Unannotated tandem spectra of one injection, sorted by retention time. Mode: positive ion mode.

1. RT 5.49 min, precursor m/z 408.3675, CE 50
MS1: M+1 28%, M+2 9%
54.248 : 8550, 76.747 : 8291, 77.947 : 10000, 108.869 : 8989, 140.203 : 8374, 199.898 : 8115

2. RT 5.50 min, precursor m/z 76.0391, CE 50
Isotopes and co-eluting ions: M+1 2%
76.039 : 10000

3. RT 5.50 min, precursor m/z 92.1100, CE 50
44.049 : 2942, 47.053 : 5239, 61.064 : 1038, 74.087 : 5898, 92.110 : 10000

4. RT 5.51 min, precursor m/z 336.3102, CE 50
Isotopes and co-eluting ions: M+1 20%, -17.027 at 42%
70.945 : 9839, 75.917 : 8560, 126.098 : 8687, 213.901 : 9556, 269.330 : 9194, 296.016 : 10000

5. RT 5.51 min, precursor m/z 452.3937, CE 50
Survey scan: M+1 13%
72.307 : 8447, 89.060 : 10000, 126.708 : 9429, 133.826 : 9683

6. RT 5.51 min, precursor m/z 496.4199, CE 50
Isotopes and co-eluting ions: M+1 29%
54.008 : 8535, 215.135 : 7319, 306.210 : 10000, 467.094 : 9590

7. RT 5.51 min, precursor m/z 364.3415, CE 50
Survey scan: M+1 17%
84.545 : 9551, 172.222 : 9175, 172.677 : 10000, 241.865 : 9570, 313.083 : 8804

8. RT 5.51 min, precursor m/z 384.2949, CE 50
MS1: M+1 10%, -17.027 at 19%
59.049 : 10000, 88.987 : 9316, 91.122 : 8657, 145.132 : 7231, 305.068 : 7881, 344.841 : 7129, 356.721 : 7437, 369.963 : 6826

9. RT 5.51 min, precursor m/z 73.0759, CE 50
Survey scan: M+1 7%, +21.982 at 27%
41.459 : 5249, 52.465 : 5195, 54.631 : 5039, 56.049 : 8081, 67.761 : 5117, 73.076 : 10000

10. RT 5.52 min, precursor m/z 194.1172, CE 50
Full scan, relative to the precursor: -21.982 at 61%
58.065 : 2496, 107.049 : 2563, 135.044 : 10000, 194.117 : 6309

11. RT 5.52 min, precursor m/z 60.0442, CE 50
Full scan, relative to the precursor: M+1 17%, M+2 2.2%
42.034 : 182, 43.018 : 3589, 60.044 : 10000

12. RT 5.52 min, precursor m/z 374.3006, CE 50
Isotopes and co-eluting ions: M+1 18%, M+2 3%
55.740 : 8701, 61.203 : 9980, 97.216 : 9355, 223.589 : 10000

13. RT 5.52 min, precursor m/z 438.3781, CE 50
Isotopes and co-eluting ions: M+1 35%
89.060 : 10000, 93.069 : 5103, 240.789 : 4727, 389.440 : 5020, 397.924 : 5269

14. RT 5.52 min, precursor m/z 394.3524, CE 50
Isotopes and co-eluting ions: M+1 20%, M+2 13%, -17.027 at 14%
106.078 : 8369, 225.921 : 7456, 354.431 : 10000, 382.762 : 8501

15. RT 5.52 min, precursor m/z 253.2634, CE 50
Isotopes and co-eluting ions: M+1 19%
54.911 : 1688, 64.185 : 1963, 73.405 : 1893, 85.076 : 2170, 126.601 : 1748, 144.709 : 1782, 253.263 : 10000

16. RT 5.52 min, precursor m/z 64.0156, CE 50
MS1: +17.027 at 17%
40.616 : 9152, 55.986 : 10000

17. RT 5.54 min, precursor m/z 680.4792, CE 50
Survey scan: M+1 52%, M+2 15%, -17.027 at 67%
114.004 : 8154, 142.836 : 8252, 159.223 : 8359, 256.836 : 10000

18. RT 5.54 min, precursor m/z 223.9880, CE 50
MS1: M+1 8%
63.327 : 8428, 72.533 : 10000, 122.315 : 6841, 131.818 : 7388, 154.724 : 7783, 217.930 : 7695

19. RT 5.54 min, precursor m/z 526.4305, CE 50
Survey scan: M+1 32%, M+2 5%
72.888 : 8711, 81.259 : 8804, 228.428 : 10000, 418.508 : 8760

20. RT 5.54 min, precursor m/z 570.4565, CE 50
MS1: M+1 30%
68.414 : 10000, 85.561 : 8096, 89.060 : 8589, 100.519 : 7949, 159.738 : 7974, 182.509 : 9570, 419.907 : 8228, 424.251 : 7974

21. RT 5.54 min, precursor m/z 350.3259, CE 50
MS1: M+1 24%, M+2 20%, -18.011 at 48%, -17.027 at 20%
80.688 : 9556, 116.265 : 10000, 175.836 : 9473, 219.839 : 9399, 278.661 : 9136, 338.629 : 8394

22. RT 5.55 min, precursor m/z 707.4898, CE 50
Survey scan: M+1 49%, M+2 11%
192.029 : 10000, 639.610 : 9795

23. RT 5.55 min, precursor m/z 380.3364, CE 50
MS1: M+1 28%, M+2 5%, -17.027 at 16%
71.985 : 7979, 89.060 : 10000, 268.121 : 7905, 313.963 : 8516

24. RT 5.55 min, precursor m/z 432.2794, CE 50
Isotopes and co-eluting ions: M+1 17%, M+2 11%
89.060 : 9136, 136.039 : 10000, 197.865 : 7959, 268.966 : 8965, 282.883 : 9258, 290.843 : 8862

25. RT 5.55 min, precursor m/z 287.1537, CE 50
81.070 : 3486, 117.925 : 3257, 147.007 : 2465, 177.068 : 9263, 180.081 : 10000

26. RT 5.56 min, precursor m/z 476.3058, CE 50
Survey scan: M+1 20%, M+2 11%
58.743 : 9287, 70.535 : 9312, 82.307 : 10000, 92.218 : 9556, 128.666 : 9009, 170.416 : 9287, 271.797 : 9922

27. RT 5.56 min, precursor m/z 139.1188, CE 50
47.053 : 959, 74.087 : 1382, 92.110 : 10000, 139.120 : 581

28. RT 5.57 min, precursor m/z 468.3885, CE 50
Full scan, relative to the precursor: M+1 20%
89.060 : 10000, 249.778 : 7871, 255.743 : 8525, 331.919 : 6689

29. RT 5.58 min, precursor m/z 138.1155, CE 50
47.053 : 1129, 61.092 : 729, 73.083 : 1718, 74.087 : 1235, 91.107 : 10000, 91.113 : 1542, 92.110 : 3931, 111.149 : 658, 119.087 : 714

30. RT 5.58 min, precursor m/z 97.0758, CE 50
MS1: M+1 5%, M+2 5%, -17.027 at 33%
76.941 : 675, 97.076 : 10000

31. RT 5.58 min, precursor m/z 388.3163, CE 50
59.060 : 10000, 64.946 : 7783, 332.775 : 6763, 335.674 : 6182

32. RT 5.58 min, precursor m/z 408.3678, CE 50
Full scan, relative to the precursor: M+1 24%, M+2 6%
59.873 : 8872, 79.704 : 9204, 83.336 : 9722, 183.893 : 10000, 222.377 : 8960

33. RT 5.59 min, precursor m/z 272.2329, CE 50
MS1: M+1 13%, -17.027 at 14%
92.591 : 7759, 106.667 : 8481, 153.398 : 8457, 161.340 : 9609, 192.906 : 10000

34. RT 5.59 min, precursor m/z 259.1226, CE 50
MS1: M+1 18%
66.744 : 3647, 74.288 : 3889, 84.446 : 3948, 97.322 : 3818, 115.837 : 4211, 167.073 : 10000, 172.466 : 3679, 259.120 : 5107

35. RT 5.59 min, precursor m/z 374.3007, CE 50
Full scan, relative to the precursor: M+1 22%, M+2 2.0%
55.638 : 9795, 65.319 : 9155, 124.787 : 9619, 184.427 : 9424, 273.448 : 10000

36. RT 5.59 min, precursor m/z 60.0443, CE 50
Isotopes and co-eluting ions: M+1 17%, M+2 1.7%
42.034 : 187, 43.018 : 3833, 60.044 : 10000

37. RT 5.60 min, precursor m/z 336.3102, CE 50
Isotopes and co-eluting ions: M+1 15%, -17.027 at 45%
67.907 : 8794, 70.927 : 9409, 145.096 : 10000, 247.828 : 9546

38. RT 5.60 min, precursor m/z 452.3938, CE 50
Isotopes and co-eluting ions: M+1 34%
56.219 : 6045, 64.865 : 5547, 86.627 : 6392, 89.060 : 10000, 130.027 : 5557, 162.876 : 5981, 167.292 : 5186, 248.594 : 6294

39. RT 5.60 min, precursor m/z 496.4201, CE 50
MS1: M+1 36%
74.056 : 7456, 86.901 : 7847, 89.060 : 10000, 144.886 : 7188, 347.864 : 7598, 358.283 : 8057, 410.484 : 7593, 414.000 : 7358, 440.474 : 6772

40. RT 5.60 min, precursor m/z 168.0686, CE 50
128.560 : 5498, 168.068 : 10000

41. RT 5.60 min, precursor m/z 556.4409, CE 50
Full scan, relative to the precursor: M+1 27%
58.899 : 6309, 67.423 : 5747, 89.060 : 10000, 99.681 : 6636, 103.591 : 7007, 128.463 : 6045, 129.358 : 6011, 174.484 : 5991, 255.308 : 5918, 380.499 : 6367

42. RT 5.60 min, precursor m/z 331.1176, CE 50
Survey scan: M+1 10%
61.100 : 9316, 72.099 : 8833, 93.135 : 10000

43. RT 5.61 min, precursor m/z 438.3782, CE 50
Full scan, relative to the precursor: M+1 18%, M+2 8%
153.121 : 10000, 156.136 : 8809, 205.128 : 8965, 307.855 : 8779, 391.385 : 8154

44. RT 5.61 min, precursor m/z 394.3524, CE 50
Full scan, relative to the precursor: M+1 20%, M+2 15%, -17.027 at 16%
65.231 : 8228, 76.853 : 9033, 80.362 : 8193, 122.271 : 10000, 122.589 : 8711, 136.733 : 9858, 230.595 : 8398

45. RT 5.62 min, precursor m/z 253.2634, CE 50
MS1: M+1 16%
56.486 : 1971, 59.444 : 2072, 75.292 : 2130, 85.076 : 2394, 88.170 : 2343, 109.101 : 2020, 116.319 : 2094, 210.592 : 2155, 253.265 : 10000

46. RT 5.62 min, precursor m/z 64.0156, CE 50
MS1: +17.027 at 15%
43.890 : 9321, 51.401 : 10000, 55.311 : 9668

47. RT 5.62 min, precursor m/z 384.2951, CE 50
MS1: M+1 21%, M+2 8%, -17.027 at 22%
53.083 : 5430, 59.049 : 10000, 126.966 : 6245, 132.014 : 6250, 227.085 : 6626

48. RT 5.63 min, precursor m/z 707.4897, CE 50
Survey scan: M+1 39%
105.946 : 9595, 107.279 : 8535, 121.142 : 8931, 123.235 : 10000, 134.079 : 8462, 231.471 : 8545, 320.602 : 9927

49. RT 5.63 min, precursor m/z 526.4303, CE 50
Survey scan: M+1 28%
55.846 : 8662, 89.060 : 10000, 101.583 : 8110, 113.406 : 7793, 121.216 : 8281, 124.201 : 6821, 129.108 : 7441, 130.611 : 9658, 311.184 : 6948, 339.598 : 7075

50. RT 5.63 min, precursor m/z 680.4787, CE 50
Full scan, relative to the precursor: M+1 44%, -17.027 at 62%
115.542 : 10000, 251.881 : 8462

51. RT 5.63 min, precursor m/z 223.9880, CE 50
58.567 : 10000, 99.123 : 8184, 144.484 : 8594, 153.462 : 9927

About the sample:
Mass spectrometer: Thermo Orbitrap Exploris 240
Run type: blank
Project: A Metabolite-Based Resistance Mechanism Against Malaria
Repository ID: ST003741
